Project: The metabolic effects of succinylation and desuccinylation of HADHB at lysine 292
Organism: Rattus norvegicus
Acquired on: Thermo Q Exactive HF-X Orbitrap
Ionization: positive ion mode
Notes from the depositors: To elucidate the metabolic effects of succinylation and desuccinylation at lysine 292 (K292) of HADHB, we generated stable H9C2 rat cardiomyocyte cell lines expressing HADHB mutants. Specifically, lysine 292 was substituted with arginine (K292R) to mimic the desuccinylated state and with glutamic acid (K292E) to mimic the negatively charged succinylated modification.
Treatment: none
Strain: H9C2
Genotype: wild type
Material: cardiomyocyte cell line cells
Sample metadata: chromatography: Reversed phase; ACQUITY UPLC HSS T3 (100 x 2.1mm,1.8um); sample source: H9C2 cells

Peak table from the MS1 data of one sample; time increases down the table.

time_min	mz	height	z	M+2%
7.43	591.4080	1.2e6	1	-
7.43	341.2652	1.1e6	-	-
7.43	385.2939	9.9e5	1	-
7.43	635.4346	9.3e5	-	-
7.43	431.3927	8.7e5	1	-
7.44	380.3367	1.5e6	1	-
7.45	363.3094	8.5e5	-	-
7.47	732.5551	7.9e6	-	-
7.47	777.5673	2.7e6	1	-
7.47	793.5389	9.2e5	1	-
7.48	720.5436	7.9e5	-	-
7.49	772.6125	4.9e6	1	-
7.49	966.6917	1.1e6	-	-
7.50	922.6651	2.5e6	1	-
7.52	878.6350	5.1e6	1	15
7.52	883.5898	1.3e6	-	-
7.52	899.5653	1.0e6	1	-
7.53	835.6173	5.4e6	1	6
7.53	839.5721	2.7e6	1	-
7.53	855.5447	1.9e6	1	20
7.54	795.5385	5.2e6	-	-
7.54	767.4939	5.1e6	-	-
7.54	811.5168	3.8e6	1	18
7.55	751.5182	9.3e6	1	8
7.55	769.4948	1.0e6	1	-
7.55	82.9496	8.5e5	-	-
7.57	723.4675	6.3e6	1	16
7.57	78.0579	1.1e6	-	-
7.58	619.4407	5.4e6	1	8
7.58	570.4594	5.2e6	1	7
7.58	679.4397	5.1e6	1	14
7.58	686.5405	1.0e6	1	-
7.59	526.4303	5.1e6	1	-
7.59	482.4032	3.1e6	1	-
7.59	635.4159	2.0e6	1	-
7.59	575.4132	1.9e6	1	-
7.59	438.3775	1.5e6	-	-
7.59	531.3859	1.5e6	1	-
7.59	591.3851	8.6e5	1	-
7.59	547.3582	8.6e5	1	-
